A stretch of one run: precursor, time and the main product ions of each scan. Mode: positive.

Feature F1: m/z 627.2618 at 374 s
624.032|999 627.265|248 625.038|179 567.245|177 507.223|145 542.012|129 624.213|78 593.825|55 479.994|53 623.026|53.

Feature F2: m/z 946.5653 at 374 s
946.565|999 393.249|403 633.395|168 534.326|140 352.225|131 211.143|111 239.136|95 394.252|87 832.473|76 310.208|75 704.436|75 451.288|67 634.399|64 492.320|59 183.150|58 807.526|58 705.431|49 282.212|46 452.283|42 563.355|40 943.405|40.

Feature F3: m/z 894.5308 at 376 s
894.534|999 437.193|248 478.289|125 438.208|50 453.182|49 892.518|39 747.465|37 892.421|37.

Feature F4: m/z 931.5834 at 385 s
931.583|999 320.162|45 929.563|38 818.505|26.

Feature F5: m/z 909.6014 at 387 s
477.308|999 295.201|955 576.376|792 665.421|791 182.118|787 394.271|756 495.316|514 577.380|390 666.429|383 594.386|309 478.310|245 395.272|206 595.390|202 154.122|194 366.276|142 496.322|142 778.509|142 267.207|138 779.514|127 371.228|126 377.181|122 296.207|116.

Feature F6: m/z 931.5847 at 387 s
931.583|999 818.498|26 819.508|17 929.576|17.

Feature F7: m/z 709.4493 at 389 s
394.234|999 295.165|557 465.272|433 395.237|207 296.170|160 466.274|132 183.112|68 254.149|59 184.134|58 72.083|56 366.239|56 171.113|48 245.185|46 578.354|43 396.236|43 157.134|37 185.131|37 86.095|30.

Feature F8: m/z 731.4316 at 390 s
731.431|999 618.348|160 619.351|83 505.261|35 337.104|22 437.276|18 459.259|18 572.342|15 573.345|14 620.351|14.

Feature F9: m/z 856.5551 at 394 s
311.234|999 424.318|777 320.162|447 425.318|282 537.404|256 312.234|173 86.097|141 321.163|120 538.404|111 227.173|62 198.148|53 155.081|53 396.327|43 211.143|40 319.168|34 432.261|31.

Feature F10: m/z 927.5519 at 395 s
377.182|999 438.296|509 325.212|502 378.183|192 551.382|181 439.300|169 155.080|89 297.217|88 326.214|85 490.264|81 927.555|72 302.152|70 440.303|69 223.109|68 280.129|62 552.382|62 274.155|55 86.098|48 298.221|36 410.303|35 120.079|30 477.310|24.

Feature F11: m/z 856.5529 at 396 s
311.233|999 424.317|770 320.161|446 425.321|262 537.401|251 312.237|175 86.097|147 198.148|102 433.244|82 227.177|81 321.162|81 538.408|77 155.082|51 199.181|48 396.328|40 183.149|34 426.335|33 223.111|23 434.241|19 166.087|18 199.152|18 170.160|16.

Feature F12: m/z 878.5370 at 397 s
878.538|999 731.468|60 732.475|29.

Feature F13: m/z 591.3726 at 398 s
591.373|999 478.289|537 365.205|173 479.292|153 432.283|82 335.153|46 366.207|46 353.166|38 460.267|35 480.298|35 380.245|33 267.172|32 252.119|24 319.202|21 433.286|20 346.204|20.

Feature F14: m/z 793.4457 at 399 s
793.446|999 646.379|138 647.380|48 791.462|39 275.176|38 734.363|35 437.194|35 378.236|33.

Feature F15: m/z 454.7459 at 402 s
381.210|999 352.701|816 381.712|380 353.203|360 120.082|359 454.745|327 382.209|133 358.706|121 290.174|116 332.187|114 358.205|85 103.054|80 329.696|80 330.196|78 256.133|73 194.116|66 372.207|61 281.172|56 353.700|54 437.207|49 359.210|48.

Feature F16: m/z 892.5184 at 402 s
892.516|999 745.448|94 477.308|27 746.455|27 295.203|24 182.118|19 320.161|13 154.123|12 576.378|12 727.436|10 366.292|10 455.229|10.

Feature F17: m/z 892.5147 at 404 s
892.515|999 745.449|81 746.453|29 477.309|21 182.119|19 295.202|15 545.364|13.

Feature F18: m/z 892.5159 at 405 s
892.516|999 745.447|75 746.443|31.

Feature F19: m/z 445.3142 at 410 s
445.313|999 235.145|163 348.226|53 120.080|38.

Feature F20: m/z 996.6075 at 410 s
996.614|999 448.279|40.

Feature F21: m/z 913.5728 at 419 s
913.574|999 801.495|46.

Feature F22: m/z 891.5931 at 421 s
182.118|999 477.307|885 295.202|744 576.373|473 394.269|277 647.412|244 478.315|198 577.380|189 154.123|177 296.202|110 267.204|97 183.122|94 395.271|76 254.152|69 648.411|63 761.490|51 297.206|51 366.275|47 760.508|47 578.388|42.

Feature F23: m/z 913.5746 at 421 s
913.572|999 800.480|47.

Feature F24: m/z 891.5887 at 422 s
477.307|999 182.117|687 295.203|625 576.374|510 394.271|304 478.312|251 647.417|202 296.204|186 577.377|110 366.275|104 154.123|99 648.413|99 267.208|93 395.270|69 761.495|68 183.118|65 282.179|51 415.287|45 760.484|45 297.210|41 367.280|39 245.186|38.

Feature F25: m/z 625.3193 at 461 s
622.029|999 623.032|251 540.006|148 477.989|46 558.014|41 393.970|35 475.995|30 455.986|30 541.011|22 415.973|21 413.976|20 331.953|20 351.958|10.

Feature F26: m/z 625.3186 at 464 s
622.028|999 623.031|231 540.008|135 477.989|59 558.017|46 393.970|34 455.987|32 475.995|29 413.976|26 541.007|26 415.972|18 331.953|17 351.959|12 289.943|12.

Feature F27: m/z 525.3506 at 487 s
525.352|999 89.060|52.

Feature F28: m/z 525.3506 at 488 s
525.351|999.

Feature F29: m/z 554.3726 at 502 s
554.371|999 554.872|814.

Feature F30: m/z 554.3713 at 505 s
554.372|999.

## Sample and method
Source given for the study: food metagenome
Acquired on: maXis
Study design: A reference collection of about 3500 food and beverage samples from the Global FoodOmics Project, analysed by untargeted LC-MS/MS to support a food-specific spectral search tool. The runs are not arranged as a controlled experiment with comparison groups.
This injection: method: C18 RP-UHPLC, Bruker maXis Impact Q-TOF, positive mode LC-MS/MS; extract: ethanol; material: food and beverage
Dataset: Global Foodomics dataset 3500
